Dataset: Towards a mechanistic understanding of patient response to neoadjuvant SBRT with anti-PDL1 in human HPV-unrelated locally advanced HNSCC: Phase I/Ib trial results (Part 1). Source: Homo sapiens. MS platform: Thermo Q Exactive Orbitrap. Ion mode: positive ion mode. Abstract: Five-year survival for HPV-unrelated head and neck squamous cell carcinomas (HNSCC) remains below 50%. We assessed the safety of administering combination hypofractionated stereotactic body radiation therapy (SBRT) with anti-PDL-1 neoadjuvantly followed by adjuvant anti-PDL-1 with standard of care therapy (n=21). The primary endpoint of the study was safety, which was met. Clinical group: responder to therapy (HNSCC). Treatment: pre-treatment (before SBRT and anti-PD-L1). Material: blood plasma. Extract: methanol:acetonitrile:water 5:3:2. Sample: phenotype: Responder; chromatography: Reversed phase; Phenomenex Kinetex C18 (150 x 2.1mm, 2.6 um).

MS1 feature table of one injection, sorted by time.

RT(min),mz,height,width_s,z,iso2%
1.98,833.586,3.0e4,7,-,-
1.98,211.133,2.3e4,5,-,-
1.98,267.268,1.6e4,3,-,-
1.99,546.353,2.8e5,10,1,-
1.99,763.593,1.8e5,11,-,-
1.99,480.308,1.7e5,6,1,-
1.99,502.292,1.6e5,10,1,-
1.99,240.232,1.2e5,5,-,-
1.99,83.486,9.4e4,2,-,-
1.99,214.180,8.2e4,5,-,-
1.99,322.185,7.0e4,4,-,-
1.99,227.164,7.0e4,4,-,-
1.99,368.279,6.3e4,3,-,-
1.99,746.603,6.2e4,11,-,-
1.99,295.226,5.7e4,7,-,-
1.99,800.577,5.3e4,3,-,-
1.99,343.267,5.1e4,10,-,-
1.99,209.154,4.7e4,6,-,-
1.99,315.195,4.0e4,3,-,-
1.99,301.285,3.8e4,2,-,-
1.99,157.122,3.4e4,4,-,-
1.99,313.237,3.3e4,6,-,-
1.99,157.050,3.2e4,3,-,-
1.99,329.772,2.8e4,3,-,-
1.99,183.149,2.8e4,3,-,-
1.99,442.337,2.4e4,2,-,-
1.99,169.086,2.2e4,2,-,-
1.99,773.552,1.9e4,2,-,-
1.99,798.597,1.9e4,6,-,-
1.99,129.046,1.7e4,4,-,-
1.99,239.164,1.7e4,4,-,-
2.00,277.128,7.9e4,4,-,-
2.00,203.091,5.4e4,3,-,-
2.00,297.185,5.0e4,4,-,-
2.00,163.112,4.9e4,5,-,-
2.00,155.143,3.3e4,5,-,-
2.00,290.269,2.6e4,3,-,-
2.00,215.164,2.4e4,7,-,-
2.00,794.566,2.2e4,6,-,-
2.00,197.165,4.3e4,5,-,-
